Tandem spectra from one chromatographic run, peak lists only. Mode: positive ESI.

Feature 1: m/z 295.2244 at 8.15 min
peaks = {123.1225: 18, 127.1106: 28, 157.0851: 20, 201.0826: 18, 236.0721: 21, 237.0748: 21, 238.9059: 17, 239.2350: 20, 252.1700: 17, 257.2481: 33, 259.2030: 44, 261.2231: 16, 275.2577: 24, 277.2142: 29, 278.9350: 18, 279.2292: 44, 280.1342: 24, 293.1354: 56, 293.1686: 81, 293.2118: 51, 293.2572: 18, 295.2274: 100}

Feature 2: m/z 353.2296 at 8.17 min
peaks = {85.0286: 3, 90.0536: 4, 109.0987: 5, 140.0664: 4, 163.0728: 3, 251.1230: 5, 268.1846: 3, 291.8727: 3, 292.2212: 3, 295.3011: 4, 309.9283: 3, 319.1721: 3, 327.0966: 3, 330.8580: 3, 333.0607: 3, 335.0974: 3, 341.2340: 5, 348.1451: 3, 351.1104: 6, 351.1691: 4, 351.2118: 6, 353.2301: 100}

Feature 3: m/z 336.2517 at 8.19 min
peaks = {57.0687: 5, 80.9476: 4, 173.1192: 3, 176.1333: 3, 193.1985: 3, 221.1343: 3, 277.1740: 3, 279.9134: 3, 295.1344: 4, 299.1837: 3, 304.2661: 3, 312.0800: 3, 316.0767: 3, 316.1052: 3, 317.1018: 5, 321.3133: 3, 331.2131: 6, 331.3513: 3, 334.1830: 3, 334.2127: 4, 334.2351: 8, 336.2504: 100}

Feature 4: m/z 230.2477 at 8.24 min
peaks = {65.0391: 17, 66.0511: 20, 67.0541: 100, 68.0581: 26, 71.0491: 23, 72.0454: 16, 77.0389: 25, 79.0535: 26, 81.0697: 55, 89.0111: 29, 91.0545: 19, 95.0493: 21, 95.0845: 27, 105.0691: 17, 108.0877: 18, 109.0757: 16, 120.9617: 30, 129.0694: 26, 145.0644: 18, 147.0906: 19, 151.0119: 16, 185.0939: 18}

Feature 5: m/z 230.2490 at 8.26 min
peaks = {83.0855: 2, 95.0853: 4, 96.0870: 2, 97.0645: 1, 97.1020: 4, 109.1025: 4, 113.0951: 2, 121.1035: 1, 123.0816: 2, 135.1156: 2, 137.0978: 2, 158.0298: 3, 173.0781: 1, 175.1476: 8, 176.1521: 5, 193.1600: 10, 194.1657: 3, 211.1691: 10, 212.1729: 4, 214.0916: 6, 228.1977: 14, 230.2479: 100}

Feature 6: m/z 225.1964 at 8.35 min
peaks = {71.0860: 2, 95.0849: 2, 97.1025: 3, 109.1013: 3, 111.1174: 2, 113.0972: 2, 115.0751: 2, 127.0754: 2, 129.0919: 2, 135.1168: 2, 137.0954: 1, 149.1327: 2, 151.1487: 2, 163.1475: 2, 164.9220: 2, 175.1492: 6, 181.1591: 3, 193.1581: 7, 208.0316: 3, 211.1703: 5, 223.1701: 3, 225.1963: 100}

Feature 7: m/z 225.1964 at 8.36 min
peaks = {61.0387: 35, 65.0389: 14, 67.0540: 45, 72.9378: 24, 73.0488: 33, 77.0391: 32, 78.0401: 21, 79.0542: 100, 81.0299: 18, 81.0701: 71, 83.0865: 14, 91.0538: 42, 93.0690: 32, 101.9488: 33, 103.0526: 14, 105.0445: 22, 109.1008: 20, 110.9759: 14, 134.0124: 30, 143.1162: 14, 163.0598: 14, 176.9787: 19}

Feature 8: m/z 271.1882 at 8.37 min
peaks = {97.0644: 1, 209.1550: 2, 215.1091: 1, 227.1620: 1, 245.1765: 1, 245.9509: 1, 251.1221: 1, 251.1971: 1, 253.1764: 1, 253.2140: 1, 254.2130: 1, 255.1556: 1, 255.1762: 1, 255.2141: 1, 271.1883: 100}

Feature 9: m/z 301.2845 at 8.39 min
peaks = {90.9753: 2, 107.9788: 2, 143.0592: 1, 179.1084: 1, 184.0927: 2, 227.1657: 1, 240.2322: 23, 241.2367: 2, 246.9515: 1, 250.7329: 2, 257.1155: 2, 258.2523: 2, 268.1930: 1, 281.2501: 2, 283.1170: 2, 283.2009: 2, 285.2117: 1, 299.1122: 2, 299.1582: 2, 299.1819: 5, 299.2240: 3, 301.2852: 100}

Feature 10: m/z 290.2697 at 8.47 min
peaks = {74.0610: 15, 78.0463: 5, 88.0759: 100, 89.0775: 5, 90.0538: 4, 95.0917: 5, 99.0050: 4, 100.0300: 4, 105.0704: 5, 106.0665: 7, 111.0734: 5, 118.0866: 13, 123.0806: 5, 127.8902: 5, 146.9612: 6, 160.9653: 5, 161.1332: 8, 180.0797: 4, 226.1621: 5, 228.0972: 4, 242.2525: 5, 243.2751: 7}

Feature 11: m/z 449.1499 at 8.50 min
peaks = {119.0710: 3, 140.0704: 5, 215.1814: 2, 250.1778: 6, 344.8975: 2, 351.7551: 3, 381.2969: 2, 388.9253: 3, 389.8947: 2, 391.2152: 4, 393.0883: 34, 394.0900: 5, 401.8727: 2, 403.2437: 3, 405.8035: 2, 428.3676: 3, 433.2238: 3, 442.0125: 3, 446.2968: 3, 447.2438: 5, 447.2917: 6, 449.1486: 100}

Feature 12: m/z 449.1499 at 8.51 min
peaks = {83.0487: 100, 84.0521: 9, 98.9836: 12, 117.0778: 11, 127.0873: 8, 131.0953: 9, 140.0718: 12, 147.1162: 23, 151.0169: 43, 163.0150: 48, 164.9296: 8, 175.0122: 19, 181.0284: 19, 187.0168: 14, 189.1320: 9, 220.0399: 12, 227.0450: 8, 239.0440: 20, 261.1513: 8, 287.1612: 9, 302.9816: 8, 337.0227: 39}

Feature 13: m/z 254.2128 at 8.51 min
peaks = {71.0858: 12, 83.0851: 17, 89.0596: 9, 95.0847: 11, 97.1008: 14, 111.0814: 9, 119.0446: 10, 123.0427: 8, 135.1151: 18, 139.0746: 9, 139.1434: 8, 145.1116: 7, 195.1415: 10, 199.0952: 10, 209.1944: 13, 219.2115: 25, 219.2347: 9, 236.2003: 19, 237.1467: 9, 252.1257: 8, 252.1593: 14, 254.2125: 100}

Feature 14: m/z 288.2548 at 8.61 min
peaks = {85.1038: 5, 86.1062: 8, 96.0846: 5, 135.0063: 5, 160.1423: 5, 167.0992: 6, 182.9742: 6, 217.1949: 7, 219.2062: 7, 230.1229: 5, 231.1012: 5, 237.2221: 8, 241.0521: 7, 259.1695: 6, 268.2316: 5, 269.1758: 9, 269.2103: 10, 269.2414: 5, 271.1459: 7, 286.1462: 7, 286.2849: 14, 288.2537: 100}

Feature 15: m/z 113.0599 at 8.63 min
peaks = {58.0302: 12, 70.9422: 18, 71.9397: 10, 72.9376: 100, 113.0572: 18}

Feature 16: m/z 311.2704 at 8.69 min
peaks = {97.1028: 4, 141.1003: 4, 149.0947: 4, 189.1106: 4, 219.0611: 4, 237.1462: 6, 253.1307: 4, 263.1988: 4, 266.0925: 5, 275.1655: 5, 279.1216: 5, 293.2142: 4, 294.2417: 5, 295.2282: 8, 296.2209: 5, 296.2687: 4, 309.0668: 7, 309.1306: 100, 309.1660: 10, 309.2003: 9, 309.2277: 5, 311.2730: 24}

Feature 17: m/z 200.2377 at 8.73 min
peaks = {85.0255: 9, 85.0627: 12, 95.0911: 13, 115.9809: 8, 127.0745: 12, 128.9526: 13, 133.9951: 8, 141.1252: 13, 146.9618: 21, 156.9811: 9, 158.0259: 9, 158.1527: 9, 158.9571: 18, 159.9466: 8, 160.9864: 18, 162.0392: 8, 163.1106: 9, 163.1495: 37, 176.9624: 19, 179.0217: 8, 183.1762: 12, 200.2392: 100}

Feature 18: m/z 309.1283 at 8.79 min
peaks = {111.0884: 3, 155.1111: 2, 179.0640: 4, 221.1532: 2, 223.8856: 2, 226.0617: 2, 247.1472: 2, 250.1756: 2, 253.1482: 2, 260.1164: 2, 277.2143: 4, 287.0803: 2, 293.2149: 5, 294.2436: 20, 294.2713: 2, 295.2290: 5, 307.1496: 3, 307.1892: 5, 307.2243: 5, 307.2620: 4, 307.2866: 2, 309.1323: 100}

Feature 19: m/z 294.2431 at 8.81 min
peaks = {83.0226: 45, 115.0830: 39, 133.1044: 38, 136.0738: 35, 169.0473: 34, 171.1369: 51, 207.1370: 32, 221.1134: 80, 226.9505: 58, 236.0691: 100, 239.1282: 90, 248.1211: 39, 249.1875: 35, 251.1933: 56, 259.1277: 45, 275.1611: 49, 277.1837: 73, 277.2153: 83, 278.2127: 40, 279.2292: 72, 292.1866: 38, 292.2330: 57}

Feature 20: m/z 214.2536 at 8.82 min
peaks = {71.0529: 1, 83.0909: 1, 85.1137: 2, 95.0860: 2, 97.1025: 2, 123.0793: 2, 127.1143: 1, 128.9715: 1, 137.1307: 1, 141.0010: 4, 153.1264: 1, 155.1462: 1, 156.0297: 1, 158.0282: 6, 161.1323: 1, 174.9558: 2, 179.1433: 2, 195.1186: 1, 197.1175: 1, 197.1530: 3, 198.1568: 2, 214.2540: 100}

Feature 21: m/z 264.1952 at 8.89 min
peaks = {69.0692: 5, 71.0841: 4, 81.0681: 3, 97.0993: 2, 115.1117: 2, 136.0853: 3, 145.0572: 2, 151.1502: 3, 163.0006: 2, 177.9606: 3, 201.1649: 3, 203.1262: 2, 208.9934: 2, 209.1568: 2, 227.1207: 4, 243.1377: 3, 245.1582: 4, 247.1763: 3, 249.1444: 4, 262.1124: 5, 262.1557: 2, 264.1935: 100}

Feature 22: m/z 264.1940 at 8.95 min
peaks = {71.0848: 5, 80.9476: 4, 97.1080: 3, 109.0989: 3, 135.0027: 4, 149.1348: 3, 184.1813: 3, 193.1859: 3, 195.9557: 3, 202.0023: 3, 205.0628: 4, 207.0828: 3, 207.9850: 3, 223.1094: 3, 247.1656: 10, 248.9384: 3, 249.1856: 4, 249.2056: 3, 262.1107: 3, 262.1551: 4, 262.1784: 9, 264.1932: 100}

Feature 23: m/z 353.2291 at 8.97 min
peaks = {91.9787: 3, 107.9653: 3, 111.1157: 4, 137.0962: 2, 171.1107: 3, 177.1290: 3, 179.1069: 3, 182.0860: 2, 207.1357: 3, 217.1537: 2, 259.0647: 2, 291.2299: 3, 324.9196: 2, 327.1107: 3, 327.7601: 3, 331.2141: 3, 334.2085: 3, 335.1674: 3, 350.1568: 3, 351.2129: 12, 351.3059: 4, 353.2298: 100}

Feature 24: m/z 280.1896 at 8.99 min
peaks = {85.1011: 7, 97.1016: 10, 111.1214: 8, 113.0611: 5, 149.0251: 25, 157.1214: 6, 205.0913: 6, 219.9756: 5, 221.1556: 6, 233.1698: 6, 235.8785: 7, 237.1958: 5, 247.1738: 7, 247.2435: 7, 251.1128: 6, 258.0823: 7, 263.2377: 6, 265.2192: 5, 265.2556: 9, 278.2078: 13, 278.2512: 9, 280.1884: 100}

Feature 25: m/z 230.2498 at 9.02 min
peaks = {83.0865: 4, 95.0879: 3, 97.1022: 2, 109.1016: 2, 117.0983: 2, 126.0986: 2, 149.1326: 2, 153.0671: 2, 169.1716: 2, 175.1474: 7, 176.1520: 3, 183.1746: 2, 184.1924: 2, 193.1598: 5, 197.1174: 2, 202.1427: 3, 211.1711: 8, 228.1959: 7, 228.2170: 2, 228.2302: 3, 228.2685: 6, 230.2479: 100}

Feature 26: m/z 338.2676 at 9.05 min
peaks = {82.9462: 2, 83.0223: 1, 111.0900: 2, 111.1171: 3, 153.0502: 2, 169.0446: 1, 188.0791: 2, 263.1604: 2, 267.0979: 2, 267.1978: 3, 276.1472: 1, 277.1901: 1, 307.1892: 1, 309.2804: 1, 313.2013: 2, 319.2394: 2, 319.6879: 1, 331.2125: 3, 336.1265: 2, 336.2203: 3, 336.2548: 5, 338.2664: 100}

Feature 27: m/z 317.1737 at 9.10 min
peaks = {83.0211: 2, 107.0316: 2, 107.9689: 2, 165.0945: 2, 247.1277: 1, 253.1923: 2, 253.2350: 2, 257.1210: 1, 264.2398: 1, 280.2660: 1, 281.2598: 2, 294.1194: 1, 299.1180: 1, 299.1619: 15, 299.2082: 1, 300.1617: 2, 315.1107: 4, 315.1318: 2, 315.1579: 5, 315.1774: 2, 315.1963: 3, 317.1730: 100}

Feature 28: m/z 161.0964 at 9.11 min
peaks = {84.9592: 12, 101.9502: 7, 103.0767: 5, 103.9388: 5, 105.0341: 6, 105.0690: 5, 113.9632: 6, 117.0794: 6, 119.9594: 12, 120.9369: 8, 129.0710: 5, 133.0996: 7, 137.9695: 7, 140.0298: 10, 141.9601: 6, 142.9732: 5, 143.1373: 7, 143.9970: 7, 145.1007: 5, 146.0743: 10, 155.9882: 5, 161.0957: 100}

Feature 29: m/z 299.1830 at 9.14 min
peaks = {71.0856: 4, 140.1166: 2, 155.0308: 2, 214.9458: 2, 239.1653: 3, 239.2362: 11, 240.2388: 2, 254.9939: 2, 257.2457: 10, 259.1294: 2, 266.2198: 2, 267.2747: 2, 275.2573: 9, 280.1769: 3, 280.2342: 6, 283.1712: 3, 283.1929: 2, 283.2646: 2, 297.1666: 7, 297.1963: 4, 297.2409: 4, 299.1840: 100}

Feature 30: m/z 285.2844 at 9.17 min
peaks = {71.0852: 29, 72.0947: 33, 86.0622: 30, 99.0797: 25, 125.1341: 49, 155.1422: 23, 157.1236: 24, 170.1018: 26, 171.1378: 36, 171.1535: 33, 187.1333: 31, 216.9425: 25, 218.1821: 28, 239.1665: 28, 248.2469: 100, 266.2554: 31, 267.1958: 62, 267.2655: 28, 283.0884: 30, 283.1883: 45, 283.2204: 25, 283.2621: 35}

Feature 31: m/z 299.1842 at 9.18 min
peaks = {70.0397: 2, 113.0591: 2, 141.1122: 2, 153.1243: 2, 171.1380: 1, 196.1851: 1, 201.1125: 2, 211.1725: 1, 237.1441: 2, 239.2368: 5, 257.2474: 7, 263.2355: 2, 267.1318: 2, 275.2607: 2, 279.2276: 2, 280.2266: 2, 281.2117: 4, 281.2421: 2, 297.1377: 2, 297.1972: 4, 297.2426: 2, 299.1829: 100}

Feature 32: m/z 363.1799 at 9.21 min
peaks = {157.0824: 4, 183.1616: 3, 216.9515: 4, 225.1492: 3, 237.0578: 3, 239.2091: 3, 277.8536: 3, 301.8997: 3, 302.1337: 3, 304.8441: 5, 305.2443: 5, 308.2455: 3, 319.1894: 4, 324.0506: 4, 329.2093: 3, 341.2333: 4, 361.1609: 5, 361.1959: 8, 361.2304: 13, 361.2570: 5, 361.2849: 3, 363.1778: 100}

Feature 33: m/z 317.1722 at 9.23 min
peaks = {56.9642: 42, 65.0389: 38, 67.0540: 100, 69.0691: 31, 71.0497: 24, 79.0517: 24, 81.0689: 33, 91.0604: 28, 105.0451: 40, 115.9793: 25, 117.0705: 26, 121.0893: 25, 123.0933: 25, 128.0311: 32, 131.9953: 39, 144.0927: 29, 173.9485: 29, 199.1206: 34, 231.1300: 38, 234.9701: 29, 258.1106: 26, 259.1298: 43}

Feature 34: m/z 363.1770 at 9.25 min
peaks = {80.9485: 2, 109.0638: 3, 140.0679: 3, 171.1375: 2, 173.1187: 2, 187.0981: 2, 193.0437: 2, 193.1210: 3, 210.0166: 2, 226.9519: 5, 265.1458: 2, 270.1242: 2, 297.0614: 3, 301.1352: 3, 305.1427: 2, 322.7950: 3, 345.2043: 3, 359.2444: 2, 361.1088: 3, 361.2343: 3, 361.2581: 2, 363.1786: 100}

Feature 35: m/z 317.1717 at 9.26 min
peaks = {138.1328: 1, 149.0594: 1, 157.1853: 1, 241.8901: 1, 245.2271: 1, 260.8725: 1, 262.9018: 1, 269.1423: 1, 276.0753: 1, 276.9416: 1, 281.2503: 1, 298.2746: 3, 299.1851: 1, 299.2605: 1, 299.2837: 1, 314.0500: 1, 315.0695: 1, 315.1052: 2, 315.1645: 1, 315.1708: 1, 315.1906: 1, 317.1718: 100}

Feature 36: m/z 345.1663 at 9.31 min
peaks = {74.0604: 3, 97.1022: 2, 129.0180: 2, 132.9976: 2, 157.0845: 3, 170.1164: 5, 183.1288: 3, 185.1134: 2, 193.1243: 11, 200.1656: 3, 212.0109: 2, 284.2009: 2, 301.9859: 2, 317.1527: 3, 326.9501: 2, 329.1766: 2, 343.1106: 2, 343.1631: 2, 343.1862: 6, 343.2108: 9, 343.2361: 2, 345.1673: 100}

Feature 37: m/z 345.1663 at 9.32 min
peaks = {79.0554: 47, 82.0796: 38, 84.9594: 28, 95.0835: 45, 98.9837: 31, 107.0489: 42, 107.0725: 41, 109.1105: 29, 113.8953: 27, 124.1203: 32, 131.0002: 28, 135.0811: 100, 151.0533: 31, 156.9937: 32, 164.9108: 35, 168.0756: 35, 176.9406: 26, 188.1549: 26, 193.1217: 55, 196.0855: 56, 213.0944: 40, 231.1036: 28}

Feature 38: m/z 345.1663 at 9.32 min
peaks = {67.0529: 35, 72.0809: 17, 79.0533: 37, 81.0731: 19, 83.0454: 17, 91.0554: 28, 93.0691: 18, 95.0490: 40, 105.0718: 18, 107.0484: 100, 108.0508: 19, 109.1026: 28, 117.0676: 18, 119.0747: 17, 133.1009: 19, 135.0795: 56, 154.0775: 33, 181.0663: 28, 182.0686: 34, 246.0777: 25, 276.8578: 19, 284.0153: 18}

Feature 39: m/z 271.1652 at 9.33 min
peaks = {85.1005: 38, 107.9656: 32, 111.1207: 36, 113.1405: 35, 157.0847: 41, 159.0124: 28, 194.8384: 26, 202.9240: 28, 211.2034: 27, 215.0817: 100, 225.9654: 32, 235.1696: 44, 237.1728: 36, 247.2510: 26, 251.1999: 31, 251.2384: 27, 252.2024: 64, 253.1619: 37, 254.2112: 77, 254.2339: 28, 260.1593: 28, 269.1559: 47}

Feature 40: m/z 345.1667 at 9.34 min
peaks = {87.0852: 3, 163.0657: 2, 188.1252: 2, 193.1210: 12, 194.1255: 3, 195.1251: 3, 283.1849: 2, 288.1922: 2, 288.9219: 2, 289.1136: 2, 307.2522: 2, 309.8609: 2, 313.2004: 2, 317.1731: 4, 327.1959: 4, 327.2184: 2, 328.2199: 2, 329.1753: 2, 343.1184: 2, 343.2033: 2, 343.2317: 2, 345.1677: 100}

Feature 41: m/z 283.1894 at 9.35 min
peaks = {71.0850: 10, 81.0694: 5, 95.0869: 6, 109.1009: 5, 127.1464: 5, 143.0246: 5, 143.1061: 5, 149.0962: 6, 203.1806: 6, 212.2000: 5, 247.2410: 8, 249.2596: 9, 251.1098: 5, 261.2429: 5, 265.2521: 7, 265.2864: 6, 266.2545: 6, 267.1971: 7, 281.1727: 8, 281.2107: 11, 281.2508: 7, 283.1882: 100}

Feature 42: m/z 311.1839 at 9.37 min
peaks = {107.9658: 3, 109.0968: 3, 170.1137: 3, 209.1199: 5, 217.2026: 3, 237.1115: 28, 238.1203: 6, 245.1530: 3, 253.1076: 3, 255.1227: 38, 263.2003: 3, 267.1927: 4, 269.8253: 5, 269.9172: 3, 293.1789: 12, 295.1909: 3, 296.2734: 3, 308.8975: 5, 309.1664: 9, 309.2021: 8, 309.2407: 5, 311.1853: 100}

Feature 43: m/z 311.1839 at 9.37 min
peaks = {67.0549: 43, 72.9582: 24, 79.0569: 20, 83.0496: 54, 91.0533: 30, 93.0690: 25, 95.0846: 66, 97.0641: 34, 109.0308: 42, 111.0446: 100, 123.0789: 27, 125.0602: 38, 135.0417: 31, 145.1140: 33, 153.0543: 47, 159.0024: 24, 163.0409: 29, 181.1239: 47, 190.1121: 27, 191.1071: 83, 201.8623: 21, 221.1106: 29}

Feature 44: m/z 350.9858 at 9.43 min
peaks = {101.0609: 2, 107.9639: 2, 113.0589: 2, 115.1121: 2, 117.0913: 2, 127.1501: 3, 140.1527: 3, 159.1388: 2, 173.1558: 3, 230.1380: 2, 271.8871: 2, 272.9826: 3, 274.9861: 3, 277.2193: 2, 327.1635: 3, 334.3103: 2, 348.9896: 60, 349.1811: 8, 349.2125: 7, 349.2361: 6, 349.2724: 5, 350.9872: 100}

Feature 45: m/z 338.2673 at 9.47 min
peaks = {56.9643: 55, 67.0545: 22, 69.0693: 33, 83.0854: 22, 95.0861: 37, 96.0877: 29, 107.0490: 62, 119.0844: 26, 129.0695: 22, 131.0858: 46, 133.1046: 23, 147.0780: 32, 147.1216: 23, 149.0604: 69, 149.0973: 26, 157.1025: 41, 163.1139: 100, 173.0604: 22, 185.0487: 28, 187.1436: 26, 192.0655: 27, 238.0805: 29}

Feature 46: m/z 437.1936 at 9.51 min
peaks = {188.1315: 8, 197.0788: 14, 232.1258: 8, 239.1475: 8, 250.1859: 8, 310.1866: 10, 355.2157: 9, 375.8177: 9, 376.8102: 8, 376.9935: 10, 400.3533: 8, 401.0722: 11, 412.0083: 8, 412.9449: 8, 414.2590: 8, 415.2162: 12, 434.2439: 9, 434.2999: 8, 434.3246: 12, 435.2139: 20, 435.2827: 9, 437.1935: 100}

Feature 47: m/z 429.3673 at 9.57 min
peaks = {226.8877: 10, 226.9476: 9, 277.1549: 9, 279.1851: 9, 296.1769: 9, 343.1834: 9, 345.1692: 21, 364.1877: 12, 367.1499: 13, 368.1553: 9, 385.0916: 9, 386.8866: 12, 391.6913: 10, 405.1572: 12, 405.2148: 14, 405.8636: 9, 427.1937: 11, 427.2501: 10, 427.2711: 9, 427.3157: 9, 427.3542: 9, 429.3675: 100}

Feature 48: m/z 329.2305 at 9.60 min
peaks = {64.9797: 12, 67.0542: 15, 70.0734: 14, 71.0902: 13, 72.0514: 16, 78.9879: 11, 95.0886: 12, 97.9924: 11, 98.9842: 100, 109.1007: 13, 130.9311: 11, 134.1089: 11, 142.9389: 12, 157.0869: 11, 165.9627: 12, 174.9029: 13, 175.0295: 12, 210.1906: 13, 221.1197: 11, 223.0364: 11, 230.8058: 11, 255.1220: 11}

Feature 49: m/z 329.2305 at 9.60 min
peaks = {58.9623: 13, 67.0545: 19, 68.0573: 16, 71.0151: 15, 79.0569: 25, 81.9591: 14, 87.0537: 16, 91.0556: 16, 98.9844: 100, 107.0892: 15, 121.0074: 18, 128.0631: 15, 128.8933: 13, 137.1055: 19, 141.9864: 16, 153.0181: 15, 180.0901: 15, 184.9986: 13, 204.9120: 14, 234.1322: 15, 235.1140: 15, 312.1814: 14}

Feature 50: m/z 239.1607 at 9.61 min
peaks = {67.0531: 2, 85.1027: 5, 95.0497: 1, 95.0859: 3, 97.1017: 3, 109.1007: 3, 111.1175: 2, 113.0624: 2, 117.0693: 2, 135.0784: 2, 146.9076: 2, 149.1308: 2, 165.0877: 2, 169.1254: 2, 195.1364: 2, 199.0509: 2, 216.9639: 2, 219.0163: 2, 220.1493: 2, 223.2055: 2, 237.1847: 3, 239.1625: 100}

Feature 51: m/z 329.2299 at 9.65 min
peaks = {98.9835: 2, 113.0961: 5, 169.1589: 2, 174.9933: 5, 180.9861: 2, 193.0031: 2, 249.9892: 3, 250.9941: 3, 252.9994: 2, 262.9434: 2, 268.2638: 8, 269.2678: 3, 277.2255: 2, 282.0913: 2, 295.1745: 2, 303.1469: 2, 304.1534: 2, 309.2026: 3, 314.2639: 3, 327.1573: 2, 327.2075: 2, 329.2309: 100}

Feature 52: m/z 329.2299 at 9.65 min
peaks = {71.0863: 60, 81.0719: 21, 85.1008: 81, 95.0842: 32, 98.9841: 100, 99.0440: 34, 101.9487: 19, 107.0761: 21, 109.1015: 63, 113.0599: 29, 137.1010: 20, 139.0411: 19, 152.0631: 22, 185.1310: 20, 191.0430: 21, 226.1214: 19, 230.8981: 20, 231.0841: 22, 268.2665: 56, 285.1429: 19, 303.1476: 30, 327.1866: 20}

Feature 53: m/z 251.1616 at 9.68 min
peaks = {56.9651: 33, 74.9316: 21, 77.0396: 26, 79.0549: 30, 80.9477: 20, 91.0541: 100, 105.0711: 29, 109.0670: 22, 113.1011: 22, 118.9199: 24, 119.0866: 35, 122.0341: 28, 125.0599: 31, 128.0616: 27, 129.0325: 20, 129.0706: 22, 140.0792: 20, 150.9161: 21, 160.1141: 21, 185.1069: 20, 186.9388: 21, 230.0047: 23}

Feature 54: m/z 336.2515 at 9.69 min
peaks = {137.0962: 1, 141.0868: 2, 183.0583: 1, 193.1167: 2, 199.9381: 1, 211.0621: 1, 221.0588: 1, 250.8975: 1, 250.9455: 1, 265.9701: 1, 278.1762: 1, 290.1862: 1, 294.1715: 1, 301.2166: 2, 313.2106: 3, 314.2135: 1, 317.2807: 2, 331.2177: 2, 332.2271: 1, 334.2016: 2, 334.2364: 2, 336.2505: 100}

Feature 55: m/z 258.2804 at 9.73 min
peaks = {71.0877: 1, 89.0589: 2, 97.1017: 3, 99.0814: 2, 103.0756: 1, 111.0903: 1, 125.1303: 2, 129.0980: 1, 137.1039: 1, 139.1105: 2, 144.1107: 2, 165.1271: 2, 183.1521: 1, 196.1783: 1, 199.0571: 1, 203.1786: 2, 204.1815: 3, 221.1897: 4, 237.2218: 1, 239.1992: 2, 256.2270: 12, 258.2797: 100}

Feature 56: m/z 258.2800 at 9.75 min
peaks = {83.0877: 4, 85.1007: 10, 89.0600: 6, 95.0848: 5, 97.1017: 16, 99.0812: 5, 103.0758: 6, 107.0893: 4, 109.0654: 4, 109.1018: 4, 112.1185: 4, 122.1024: 4, 139.1171: 4, 143.1047: 7, 151.1115: 5, 203.1783: 8, 221.1921: 11, 222.1960: 6, 239.2027: 10, 254.3047: 4, 256.2278: 23, 258.2794: 100}

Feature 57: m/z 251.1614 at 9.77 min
peaks = {79.0547: 3, 83.0874: 3, 95.0854: 3, 96.0893: 2, 97.1013: 4, 99.0814: 3, 107.9668: 4, 115.1098: 3, 125.1312: 4, 130.9070: 3, 164.9166: 6, 177.0546: 2, 189.1441: 2, 195.0698: 3, 210.9074: 2, 211.0005: 3, 234.0025: 4, 235.2060: 4, 241.1146: 3, 249.1476: 5, 249.1840: 18, 251.1629: 100}

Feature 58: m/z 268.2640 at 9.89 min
peaks = {81.0702: 26, 82.0258: 26, 83.0861: 20, 85.1137: 20, 97.1007: 55, 112.1182: 17, 131.0699: 27, 143.1080: 22, 164.9288: 17, 165.1253: 20, 173.0500: 18, 191.0238: 19, 197.2235: 20, 208.9428: 20, 215.0868: 19, 217.9606: 19, 227.1135: 22, 230.0241: 20, 249.1727: 21, 251.1998: 57, 266.1754: 36, 268.2647: 100}

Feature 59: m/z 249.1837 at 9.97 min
peaks = {107.9655: 1, 113.0575: 1, 115.0734: 2, 124.0868: 4, 133.0866: 1, 135.1088: 1, 167.1464: 1, 168.1725: 2, 171.1045: 1, 191.1101: 1, 192.0674: 2, 203.1461: 1, 211.9460: 1, 211.9811: 1, 215.0932: 1, 226.9526: 1, 227.0462: 1, 228.9053: 1, 233.1543: 1, 247.1677: 7, 247.2631: 1, 249.1830: 100}

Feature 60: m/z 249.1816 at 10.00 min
peaks = {67.0568: 1, 82.0257: 2, 95.0808: 1, 97.9904: 1, 117.0908: 3, 124.0889: 2, 125.0928: 3, 149.1332: 1, 159.9049: 2, 179.1792: 1, 180.1178: 1, 193.1341: 2, 204.1367: 2, 205.9253: 1, 213.1134: 1, 214.1298: 1, 227.0460: 1, 229.1560: 1, 231.1795: 1, 247.1281: 1, 247.1683: 4, 249.1830: 100}

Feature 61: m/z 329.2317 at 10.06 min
peaks = {107.9674: 2, 109.1019: 1, 127.1120: 1, 135.1069: 2, 137.0246: 1, 165.0544: 3, 166.0676: 1, 172.9534: 1, 187.0692: 1, 244.1030: 2, 267.2666: 2, 268.2693: 1, 279.0753: 1, 304.1335: 1, 310.2198: 1, 311.2078: 1, 313.2678: 2, 327.1850: 2, 327.2132: 11, 327.2954: 1, 327.3246: 2, 329.2306: 100}

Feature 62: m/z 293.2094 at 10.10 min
peaks = {69.0690: 3, 171.1385: 5, 201.1360: 4, 205.1563: 4, 211.1324: 3, 221.1212: 8, 226.9535: 6, 233.2233: 3, 236.1640: 13, 252.1259: 5, 254.0760: 4, 270.1233: 4, 272.0118: 4, 275.1612: 5, 275.2030: 5, 277.1784: 4, 277.2153: 7, 287.8832: 4, 291.1562: 11, 291.1941: 17, 291.2315: 9, 293.2094: 100}

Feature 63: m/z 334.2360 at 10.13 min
peaks = {83.0183: 12, 105.0346: 12, 107.9662: 27, 154.1332: 12, 179.0665: 12, 191.1827: 13, 231.1350: 12, 249.1685: 11, 249.9030: 13, 253.9279: 12, 255.2105: 13, 275.1623: 16, 287.8808: 12, 288.1479: 13, 291.9646: 17, 311.9053: 12, 315.1935: 15, 317.1924: 16, 327.1199: 16, 331.2142: 17, 332.1506: 47, 334.2357: 100}

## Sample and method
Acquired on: impact
Run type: blank
Method: RP UPLC C18, Bruker impact II qTOF
Project: qTOF data for P. camemberti grown with E. coli or P. psychrophila
Keywords: cheese, fungi
Accession: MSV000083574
